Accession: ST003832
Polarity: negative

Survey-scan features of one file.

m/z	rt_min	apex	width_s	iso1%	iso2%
408.060	7.37	2.4e5	18	-	-
345.028	7.38	3.9e5	15	16	-
289.021	7.38	1.7e5	18	15	-
404.053	7.38	1.4e5	12	-	-
126.905	7.38	1.0e5	9	-	-
344.032	7.38	9.7e4	12	-	-
188.021	7.38	5.9e4	31	-	-
129.058	7.38	5.6e4	21	-	-
293.998	7.38	4.4e4	13	-	-
410.059	7.38	3.9e4	6	-	-
433.080	7.40	3.5e5	16	-	-
460.078	7.40	2.6e5	18	-	-
272.041	7.40	1.9e5	28	-	-
228.999	7.40	1.7e5	12	-	-
189.091	7.40	1.7e5	12	-	-
432.084	7.40	1.3e5	12	-	-
129.015	7.40	8.2e4	9	-	-
228.052	7.40	8.0e4	12	-	-
129.025	7.40	7.8e4	15	-	-
279.073	7.40	7.7e4	28	-	-
637.071	7.40	7.0e4	16	21	-
128.983	7.40	5.8e4	9	-	-
235.035	7.40	5.7e4	18	-	-
128.980	7.40	4.9e4	6	-	-
452.086	7.42	4.6e4	22	-	-
205.036	7.43	2.2e5	18	-	-
305.052	7.43	1.5e5	25	-	-
216.015	7.43	1.1e5	15	-	-
478.102	7.43	9.2e4	13	-	-
186.087	7.43	9.1e4	10	-	-
434.085	7.43	7.6e4	9	-	-
193.036	7.43	6.7e4	13	-	-
187.098	7.43	5.3e4	19	-	-
469.084	7.45	1.3e5	16	-	-
303.036	7.45	1.5e5	18	-	-
449.075	7.45	8.2e4	17	-	-
191.028	7.45	7.3e4	15	-	-
130.051	7.45	6.7e4	45	-	-
129.024	7.45	5.5e4	19	-	-
457.061	7.45	5.4e4	6	-	-
156.031	7.45	4.9e4	29	-	-
453.089	7.47	3.2e5	18	-	-
479.086	7.48	5.2e5	22	13	-
265.057	7.48	3.2e5	14	10	-
531.117	7.48	3.1e5	13	27	-
243.051	7.48	1.6e5	25	-	-
471.100	7.48	1.2e5	13	-	-
784.156	7.48	1.2e5	15	45	-
287.059	7.48	1.1e5	18	-	-
260.054	7.48	9.4e4	15	-	-
404.089	7.48	6.8e4	39	-	-
261.048	7.48	4.5e4	18	-	-
112.040	7.48	4.5e4	21	-	-
162.013	7.48	4.0e4	9	-	-
446.076	7.50	4.0e4	16	-	-
405.085	7.50	2.7e5	47	13	-
487.095	7.50	2.4e5	24	15	-
215.020	7.50	2.0e5	13	-	-
201.041	7.50	1.6e5	24	-	-
141.020	7.50	1.3e5	42	-	-
470.105	7.50	9.4e4	15	-	-
505.105	7.50	7.2e4	27	-	-
530.120	7.50	6.7e4	15	-	-
187.073	7.50	6.5e4	15	-	-
145.061	7.50	5.5e4	22	-	-
103.999	7.50	5.1e4	16	-	-
152.981	7.50	4.6e4	12	-	-
431.064	7.50	4.1e4	27	-	-
71.014	7.53	3.8e5	30	-	-
113.024	7.53	1.3e5	26	-	-
128.983	7.53	7.5e4	9	-	-
145.020	7.53	6.8e4	9	-	-
200.021	7.53	6.1e4	7	-	-
290.052	7.53	6.0e4	21	-	-
281.016	7.53	5.9e4	6	-	-
425.095	7.53	5.4e4	18	-	-
432.060	7.53	5.2e4	14	22	-
101.036	7.53	4.9e4	6	-	-
492.081	7.53	4.5e4	20	-	-
291.054	7.53	4.2e4	13	-	-
460.092	7.53	4.0e4	21	-	-
106.023	7.55	2.9e5	17	-	-
259.046	7.55	2.0e5	29	-	-
374.079	7.55	1.8e5	13	-	-
478.088	7.55	1.5e5	22	-	-
153.020	7.55	8.8e4	29	-	-
145.020	7.55	6.3e4	12	-	-
105.023	7.55	5.4e4	7	-	-
107.024	7.58	7.5e4	12	-	-
304.049	7.58	4.3e4	11	-	-
131.016	7.58	4.1e4	9	-	-
475.090	7.60	3.6e5	18	-	-
277.038	7.60	3.3e5	18	10	-
253.003	7.60	4.3e4	10	-	-
304.037	7.60	2.2e5	16	-	-
248.046	7.60	1.5e5	17	19	35
293.033	7.60	1.1e5	17	-	-
276.041	7.60	9.1e4	12	-	-
477.070	7.60	7.7e4	21	-	-
233.047	7.60	6.7e4	8	-	-
502.105	7.60	6.0e4	17	-	-
169.099	7.60	5.8e4	38	-	-
258.031	7.60	4.7e4	14	-	-
137.025	7.60	4.4e4	24	-	-
417.049	7.60	4.4e4	15	-	-
290.033	7.60	4.3e4	12	-	-
652.083	7.60	3.9e4	17	-	-
416.069	7.62	1.9e5	21	-	-
259.027	7.62	1.7e5	19	-	-
319.048	7.63	4.5e5	14	-	-
297.047	7.63	3.3e5	12	-	-
87.020	7.63	3.1e5	15	-	-
204.088	7.63	1.5e5	14	-	-
279.036	7.63	1.3e5	12	-	-
228.013	7.63	1.1e5	17	-	-
413.070	7.63	6.3e4	15	-	-
354.014	7.63	6.2e4	11	-	-
368.048	7.63	5.6e4	18	-	-
104.991	7.63	5.5e4	12	-	-
392.048	7.63	5.4e4	29	-	-
171.067	7.63	4.8e4	15	-	-
484.095	7.63	4.1e4	21	-	-
386.058	7.63	3.9e4	11	-	-
191.029	7.65	7.3e4	12	-	-
149.046	7.65	5.9e4	20	-	-
129.025	7.65	5.5e4	11	-	-
295.068	7.65	5.1e4	15	-	-
435.050	7.65	4.7e4	12	-	-
152.036	7.65	4.7e4	24	-	-
352.089	7.67	3.8e5	41	-	-
420.059	7.67	3.6e5	15	-	-
405.060	7.67	1.2e5	24	-	-
322.059	7.67	5.9e4	18	-	-
398.059	7.68	4.7e5	21	-	-
438.070	7.68	1.5e5	20	25	-
208.035	7.68	1.4e5	24	-	-
134.046	7.68	1.3e5	23	-	-
206.021	7.68	7.8e4	18	-	-
189.052	7.68	7.1e4	54	-	-
324.047	7.68	6.0e4	15	-	-
438.051	7.68	5.8e4	19	-	-
146.025	7.68	5.3e4	17	-	-
145.061	7.68	4.7e4	8	-	-
420.041	7.70	6.7e4	21	-	-
147.019	7.70	1.4e5	58	-	-
206.023	7.70	7.6e4	6	-	-
276.073	7.70	6.3e4	39	-	-
394.044	7.72	2.4e5	32	-	-
349.059	7.73	2.9e5	33	-	-
360.039	7.73	1.1e5	36	-	-
100.988	7.73	5.9e4	15	-	-
404.065	7.73	5.9e4	20	-	-
137.941	7.73	5.1e4	29	-	-
422.039	7.73	4.9e4	32	-	-
538.087	7.73	4.9e4	5	-	-
440.015	7.73	4.6e4	20	-	-
90.028	7.73	4.5e4	12	-	-
563.108	7.73	4.3e4	20	-	-
220.179	7.73	4.2e4	8	-	-
235.046	7.73	4.2e4	5	-	-
222.992	7.73	4.2e4	23	-	-
399.062	7.75	6.6e4	18	-	-
144.007	7.75	5.0e5	39	-	-
439.090	7.75	1.8e5	32	-	-
352.053	7.75	1.7e5	21	-	-
221.031	7.75	1.2e5	21	-	-
324.066	7.75	1.1e5	24	28	-
364.053	7.75	1.0e5	32	-	-
191.011	7.75	9.8e4	14	-	-
96.970	7.75	8.9e4	23	-	-
143.072	7.75	7.5e4	104	-	-
103.999	7.75	6.3e4	20	-	-
144.968	7.75	6.3e4	21	-	-
152.981	7.75	6.0e4	14	-	-
387.983	7.75	4.8e4	15	-	-
422.076	7.78	2.7e5	39	-	-
76.970	7.78	2.0e5	46	-	-
358.040	7.78	5.5e4	24	-	-
219.015	7.78	5.0e4	12	-	-
141.031	7.78	4.7e4	14	-	-
189.041	7.78	4.4e4	14	-	-
253.093	7.80	1.0e5	11	-	-
191.029	7.80	7.7e4	9	-	-
100.986	7.80	6.5e4	29	-	-
245.044	7.80	5.4e4	12	-	-
127.040	7.80	5.2e4	23	-	-
101.036	7.80	4.7e4	17	-	-
211.035	7.80	4.6e4	15	-	-
109.041	7.80	4.0e4	8	-	-
144.030	7.83	3.4e5	55	-	-
171.042	7.83	3.0e5	14	-	-
376.101	7.83	1.8e5	18	12	-
272.089	7.83	1.4e5	11	-	-
291.036	7.83	8.5e4	37	-	-
145.019	7.83	8.0e4	6	-	-
100.041	7.83	5.0e4	9	-	-
145.051	7.83	4.8e4	26	-	-
330.047	7.85	4.0e5	24	-	-
390.982	7.85	4.0e4	24	-	-
128.983	7.85	2.5e5	8	-	-
